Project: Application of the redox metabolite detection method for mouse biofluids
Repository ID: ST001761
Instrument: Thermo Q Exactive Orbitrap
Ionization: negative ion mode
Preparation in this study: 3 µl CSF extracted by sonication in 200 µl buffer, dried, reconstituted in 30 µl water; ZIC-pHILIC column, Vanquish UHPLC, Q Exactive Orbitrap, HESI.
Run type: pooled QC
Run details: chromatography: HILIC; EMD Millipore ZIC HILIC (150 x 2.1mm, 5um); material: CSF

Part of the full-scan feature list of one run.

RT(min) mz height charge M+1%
11.91 236.912 1.7e4 - -
11.93 158.935 7.7e4 - -
11.93 135.945 2.0e4 - -
11.93 251.165 1.6e4 - -
11.93 176.028 1.6e4 - -
11.93 234.932 1.6e4 - -
11.96 396.961 3.2e4 - -
11.96 258.882 2.7e4 - -
11.96 123.009 2.4e4 - -
11.96 240.059 1.5e4 - -
12.00 96.977 9.1e4 - -
12.04 179.056 3.3e4 - -
12.04 167.038 2.8e4 - -
12.04 96.009 2.6e4 - -
12.04 213.143 2.0e4 - -
12.04 139.077 1.8e4 - -
12.04 364.991 1.7e4 - -
12.04 380.863 1.5e4 - -
12.07 134.047 3.3e4 - -
12.07 223.134 2.5e4 - -
12.07 163.077 2.3e4 - -
12.07 94.038 1.9e4 - -
12.07 108.022 1.8e4 - -
12.11 138.020 1.2e5 - -
12.11 212.002 2.1e4 - -
12.11 127.015 1.7e4 - -
12.11 152.044 1.7e4 - -
12.11 108.046 1.7e4 - -
12.15 147.030 1.3e5 - -
12.15 106.996 2.7e4 - -
12.15 123.045 2.0e4 - -
12.15 278.881 1.7e4 - -
12.18 199.983 8.1e4 1 20
12.18 320.896 4.7e4 - -
12.18 152.989 4.4e4 - -
12.18 138.942 2.9e4 - -
12.18 414.846 1.6e4 - -
12.18 94.030 1.5e4 - -
12.22 458.903 4.2e4 - -
12.22 306.986 3.0e4 - -
12.22 286.921 2.6e4 - -
12.22 460.901 2.4e4 - -
12.22 123.999 2.0e4 - -
12.22 196.936 1.7e4 - -
12.26 199.134 2.9e4 - -
12.26 166.044 2.4e4 - -
12.26 197.097 1.8e4 - -
12.29 158.976 2.5e4 - -
12.29 192.103 2.0e4 - -
12.33 234.158 3.1e4 - -
12.33 112.999 2.3e4 - -
12.33 125.097 2.3e4 - -
12.33 169.098 2.1e4 - -
12.33 191.129 1.8e4 - -
12.33 116.072 1.7e4 - -
12.33 102.064 1.6e4 - -
12.33 166.015 1.5e4 - -
12.36 145.087 2.6e4 - -
12.36 292.891 1.8e4 - -
12.36 72.970 1.6e4 - -
12.40 84.009 5.1e4 - -
12.40 235.121 3.8e4 - -
12.40 188.955 2.7e4 - -
12.40 130.051 1.9e4 - -
12.40 143.035 1.8e4 - -
12.40 234.932 1.8e4 - -
12.40 223.077 1.6e4 - -
12.44 312.172 2.8e4 - -
12.44 97.030 2.3e4 - -
12.44 111.028 2.1e4 - -
12.44 183.139 1.9e4 - -
12.44 109.029 1.7e4 - -
12.47 155.947 1.9e4 - -
12.47 120.996 1.8e4 - -
12.47 77.970 1.7e4 - -
12.51 147.030 1.5e5 - -
12.51 96.977 7.4e4 - -
12.51 125.024 2.3e4 - -
12.51 123.045 1.9e4 - -
12.51 250.152 1.6e4 - -
12.51 315.058 1.5e4 - -
12.55 121.041 2.2e4 - -
12.55 181.959 1.7e4 - -
12.55 191.129 1.5e4 - -
12.58 257.982 1.2e5 - -
12.58 198.004 1.0e5 - -
12.58 135.045 5.6e4 - -
12.58 221.182 3.1e4 - -
12.58 165.997 2.2e4 - -
12.58 212.002 2.0e4 - -
12.58 179.989 1.8e4 - -
12.58 130.087 1.6e4 - -
12.62 294.180 2.4e4 - -
12.62 207.139 2.0e4 - -
12.62 251.165 1.8e4 - -
12.66 180.958 1.0e5 - -
12.66 244.906 6.7e4 - -
12.66 96.970 4.6e4 - -
12.66 256.890 4.4e4 - -
12.66 108.045 2.0e4 - -
